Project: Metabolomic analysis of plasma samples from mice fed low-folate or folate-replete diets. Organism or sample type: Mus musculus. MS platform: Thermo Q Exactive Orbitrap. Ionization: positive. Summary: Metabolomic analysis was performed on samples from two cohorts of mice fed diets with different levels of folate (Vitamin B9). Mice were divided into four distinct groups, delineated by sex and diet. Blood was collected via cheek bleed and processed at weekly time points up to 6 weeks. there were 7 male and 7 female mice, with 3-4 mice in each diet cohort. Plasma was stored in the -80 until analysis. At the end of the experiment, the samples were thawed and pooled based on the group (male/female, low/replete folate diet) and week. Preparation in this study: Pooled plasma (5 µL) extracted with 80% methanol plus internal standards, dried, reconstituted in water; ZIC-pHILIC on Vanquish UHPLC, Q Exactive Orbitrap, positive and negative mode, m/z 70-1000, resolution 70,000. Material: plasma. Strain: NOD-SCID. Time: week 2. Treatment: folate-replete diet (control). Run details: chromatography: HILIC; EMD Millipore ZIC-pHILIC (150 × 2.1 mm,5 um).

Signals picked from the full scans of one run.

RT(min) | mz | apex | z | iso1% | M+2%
6.01 | 250.074 | 2.3e5 | - | - | -
6.01 | 204.093 | 2.2e5 | - | - | -
6.01 | 184.108 | 2.2e5 | - | - | -
6.01 | 905.592 | 1.3e5 | - | - | -
6.01 | 160.097 | 1.1e5 | - | - | -
6.01 | 211.169 | 1.1e5 | - | - | -
6.01 | 168.066 | 9.8e4 | - | - | -
6.03 | 204.131 | 8.6e5 | - | - | -
6.03 | 84.044 | 4.8e5 | - | - | -
6.03 | 84.620 | 1.9e5 | - | - | -
6.03 | 87.175 | 1.5e5 | - | - | -
6.03 | 92.713 | 1.1e5 | - | - | -
6.03 | 156.102 | 1.1e5 | - | - | -
6.03 | 258.145 | 1.1e5 | - | - | -
6.03 | 226.108 | 9.5e4 | - | - | -
6.03 | 164.092 | 8.5e4 | - | - | -
6.03 | 353.207 | 7.8e4 | - | - | -
6.05 | 204.044 | 4.5e5 | - | - | -
6.05 | 829.752 | 4.0e5 | - | - | -
6.05 | 87.063 | 1.1e5 | - | - | -
6.05 | 123.092 | 1.1e5 | - | - | -
6.05 | 830.566 | 9.0e4 | - | - | -
6.07 | 383.217 | 6.0e5 | 1 | 26 | -
6.07 | 621.063 | 4.7e5 | - | - | -
6.07 | 106.086 | 1.9e5 | - | - | -
6.07 | 158.081 | 1.5e5 | - | - | -
6.07 | 887.563 | 1.5e5 | - | - | -
6.07 | 163.076 | 1.3e5 | - | - | -
6.07 | 812.670 | 1.2e5 | - | - | -
6.07 | 96.938 | 9.9e4 | - | - | -
6.09 | 168.090 | 6.9e5 | - | - | -
6.09 | 874.453 | 6.8e5 | - | - | -
6.09 | 84.508 | 4.0e5 | - | - | -
6.09 | 132.142 | 3.3e5 | - | - | -
6.09 | 90.066 | 2.3e5 | - | - | -
6.09 | 733.556 | 1.8e5 | - | - | -
6.09 | 87.175 | 1.8e5 | - | - | -
6.09 | 137.027 | 1.6e5 | - | - | -
6.09 | 185.165 | 1.6e5 | - | - | -
6.09 | 136.064 | 1.3e5 | - | - | -
6.09 | 96.826 | 1.3e5 | - | - | -
6.09 | 208.108 | 1.2e5 | - | - | -
6.11 | 168.077 | 7.0e5 | - | - | -
6.11 | 132.107 | 6.2e5 | - | - | -
6.11 | 873.785 | 6.1e5 | 1 | 78 | -
6.11 | 118.079 | 5.0e5 | - | - | -
6.11 | 772.583 | 3.8e5 | - | - | -
6.11 | 87.511 | 2.6e5 | - | - | -
6.11 | 96.864 | 1.8e5 | - | - | -
6.11 | 134.109 | 1.8e5 | - | - | -
6.11 | 132.119 | 1.0e5 | - | - | -
6.13 | 548.809 | 6.5e5 | - | - | -
6.13 | 193.155 | 4.8e5 | - | - | -
6.13 | 158.118 | 3.8e5 | - | - | -
6.13 | 177.088 | 2.6e5 | - | - | -
6.13 | 522.356 | 2.1e5 | - | - | -
6.13 | 245.186 | 1.5e5 | - | - | -
6.13 | 87.286 | 9.3e4 | - | - | -
6.15 | 118.052 | 9.6e5 | - | - | -
6.15 | 138.116 | 7.5e5 | - | - | -
6.15 | 132.095 | 7.4e5 | - | - | -
6.15 | 91.107 | 3.9e5 | - | - | -
6.15 | 80.049 | 2.9e5 | - | - | -
6.15 | 133.099 | 2.9e5 | - | - | -
6.15 | 235.050 | 2.0e5 | - | - | -
6.15 | 74.087 | 1.6e5 | - | - | -
6.15 | 115.075 | 1.4e5 | - | - | -
6.17 | 117.091 | 7.9e5 | - | - | -
6.17 | 276.196 | 5.0e5 | - | - | -
6.17 | 756.552 | 4.4e5 | - | - | -
6.17 | 84.508 | 4.4e5 | - | - | -
6.17 | 502.158 | 3.9e5 | - | - | -
6.17 | 118.094 | 3.8e5 | - | - | -
6.17 | 118.077 | 2.9e5 | - | - | -
6.17 | 400.182 | 2.9e5 | - | - | -
6.17 | 86.093 | 2.8e5 | - | - | -
6.17 | 132.061 | 2.7e5 | - | - | -
6.17 | 86.075 | 2.3e5 | - | - | -
6.17 | 321.202 | 2.0e5 | - | - | -
6.17 | 89.618 | 1.8e5 | - | - | -
6.17 | 774.596 | 1.7e5 | - | - | -
6.17 | 133.108 | 1.7e5 | - | - | -
6.17 | 785.650 | 1.6e5 | - | - | -
6.17 | 288.192 | 1.6e5 | - | - | -
6.17 | 96.901 | 1.4e5 | - | - | -
6.17 | 195.123 | 1.0e5 | - | - | -
6.18 | 138.043 | 8.2e5 | - | - | -
6.18 | 118.092 | 6.8e5 | - | - | -
6.18 | 332.096 | 5.5e5 | - | - | -
6.18 | 159.028 | 3.8e5 | - | - | -
6.18 | 549.311 | 3.3e5 | - | - | -
6.18 | 537.169 | 3.3e5 | - | - | -
6.18 | 118.071 | 3.1e5 | - | - | -
6.18 | 156.077 | 3.0e5 | - | - | -
6.18 | 842.402 | 2.9e5 | - | - | -
6.18 | 118.100 | 2.9e5 | - | - | -
6.18 | 840.398 | 2.8e5 | - | - | -
6.18 | 87.510 | 2.4e5 | - | - | -
6.18 | 575.124 | 2.2e5 | - | - | -
6.18 | 132.109 | 1.8e5 | - | - | -
6.18 | 92.602 | 1.7e5 | - | - | -
6.18 | 270.085 | 1.6e5 | - | - | -
6.18 | 237.196 | 1.5e5 | - | - | -
6.18 | 123.040 | 1.4e5 | - | - | -
6.18 | 269.081 | 1.4e5 | - | - | -
6.18 | 92.081 | 1.4e5 | - | - | -
6.18 | 92.676 | 1.3e5 | - | - | -
6.18 | 186.160 | 1.3e5 | - | - | -
6.18 | 292.066 | 1.2e5 | - | - | -
6.18 | 87.623 | 9.1e4 | - | - | -
6.20 | 134.106 | 4.0e5 | - | - | -
6.20 | 105.954 | 2.2e5 | - | - | -
6.20 | 87.093 | 2.0e5 | - | - | -
6.20 | 497.343 | 1.8e5 | - | - | -
6.22 | 235.165 | 1.0e6 | - | - | -
6.22 | 134.081 | 4.9e5 | - | - | -
6.22 | 212.105 | 4.5e5 | - | - | -
6.22 | 137.051 | 3.9e5 | - | - | -
6.22 | 86.099 | 3.0e5 | - | - | -
6.22 | 232.129 | 2.5e5 | - | - | -
6.22 | 137.003 | 2.1e5 | - | - | -
6.22 | 88.039 | 1.4e5 | - | - | -
6.24 | 747.271 | 3.2e5 | - | - | -
6.24 | 400.244 | 2.9e5 | - | - | -
6.24 | 86.951 | 2.6e5 | - | - | -
6.24 | 128.071 | 1.9e5 | - | - | -
6.24 | 199.181 | 1.9e5 | - | - | -
6.24 | 90.177 | 1.1e5 | - | - | -
6.26 | 114.091 | 8.6e5 | - | - | -
6.26 | 148.061 | 3.8e5 | - | - | -
6.26 | 110.071 | 3.0e5 | - | - | -
6.28 | 790.620 | 4.0e5 | - | - | -
6.28 | 815.632 | 2.4e5 | - | - | -
6.28 | 92.639 | 1.5e5 | - | - | -
6.28 | 618.182 | 1.4e5 | - | - | -
6.30 | 759.534 | 1.8e5 | - | - | -
6.30 | 194.022 | 1.6e5 | - | - | -
6.30 | 144.985 | 1.2e5 | - | - | -
6.30 | 73.076 | 9.0e4 | - | - | -
6.32 | 895.778 | 7.1e5 | - | - | -
6.32 | 189.068 | 3.6e5 | - | - | -
6.32 | 117.057 | 3.4e5 | - | - | -
6.32 | 420.319 | 3.3e5 | - | - | -
6.32 | 813.681 | 2.4e5 | - | - | -
6.32 | 90.066 | 2.2e5 | - | - | -
6.32 | 136.097 | 2.0e5 | - | - | -
6.32 | 227.103 | 1.5e5 | - | - | -
6.32 | 97.040 | 1.1e5 | - | - | -
6.34 | 291.155 | 4.8e5 | - | - | -
6.34 | 150.066 | 4.8e5 | - | - | -
6.34 | 205.106 | 4.5e5 | - | - | -
6.34 | 152.063 | 3.8e5 | - | - | -
6.34 | 84.620 | 2.0e5 | - | - | -
6.34 | 171.138 | 1.8e5 | - | - | -
6.34 | 84.395 | 1.7e5 | - | - | -
6.34 | 109.076 | 1.5e5 | - | - | -
6.34 | 84.081 | 1.5e5 | - | - | -
6.36 | 896.446 | 7.6e5 | - | - | -
6.36 | 877.431 | 4.2e5 | - | - | -
6.36 | 253.007 | 2.8e5 | - | - | -
6.36 | 150.107 | 2.7e5 | - | - | -
6.36 | 87.511 | 2.6e5 | - | - | -
6.36 | 133.027 | 2.4e5 | - | - | -
6.36 | 74.023 | 2.2e5 | - | - | -
6.36 | 422.184 | 1.6e5 | - | - | -
6.36 | 142.086 | 1.3e5 | - | - | -
6.36 | 380.173 | 1.2e5 | - | - | -
6.38 | 140.044 | 5.9e5 | - | - | -
6.38 | 115.054 | 4.6e5 | - | - | -
6.38 | 84.508 | 4.2e5 | - | - | -
6.38 | 87.026 | 4.0e5 | - | - | -
6.38 | 173.154 | 2.6e5 | - | - | -
6.38 | 144.044 | 2.4e5 | - | - | -
6.38 | 520.340 | 2.2e5 | - | - | -
6.38 | 146.081 | 1.6e5 | - | - | -
6.38 | 91.054 | 1.5e5 | - | - | -
6.40 | 160.076 | 6.1e5 | - | - | -
6.40 | 107.065 | 4.0e5 | - | - | -
6.40 | 134.031 | 3.0e5 | - | - | -
6.40 | 265.155 | 2.9e5 | - | - | -
6.40 | 157.072 | 2.3e5 | - | - | -
6.40 | 151.056 | 2.2e5 | - | - | -
6.40 | 111.059 | 2.0e5 | - | - | -
6.40 | 144.979 | 2.0e5 | - | - | -
6.40 | 211.980 | 1.7e5 | - | - | -
6.40 | 283.074 | 1.4e5 | - | - | -
6.42 | 130.065 | 9.6e5 | 1 | 13 | -
6.42 | 189.068 | 7.3e5 | - | - | -
6.42 | 117.057 | 7.2e5 | 1 | 15 | -
6.42 | 151.058 | 5.7e5 | - | - | -
6.42 | 410.190 | 4.6e5 | - | - | -
6.42 | 267.134 | 3.4e5 | - | - | -
6.42 | 155.107 | 3.2e5 | - | - | -
6.42 | 811.665 | 2.9e5 | - | - | -
6.42 | 837.614 | 2.7e5 | - | - | -
6.42 | 155.075 | 2.7e5 | - | - | -
6.42 | 431.169 | 2.5e5 | - | - | -
6.42 | 84.620 | 2.3e5 | - | - | -
6.42 | 765.226 | 2.1e5 | - | - | -
6.42 | 92.639 | 1.9e5 | - | - | -
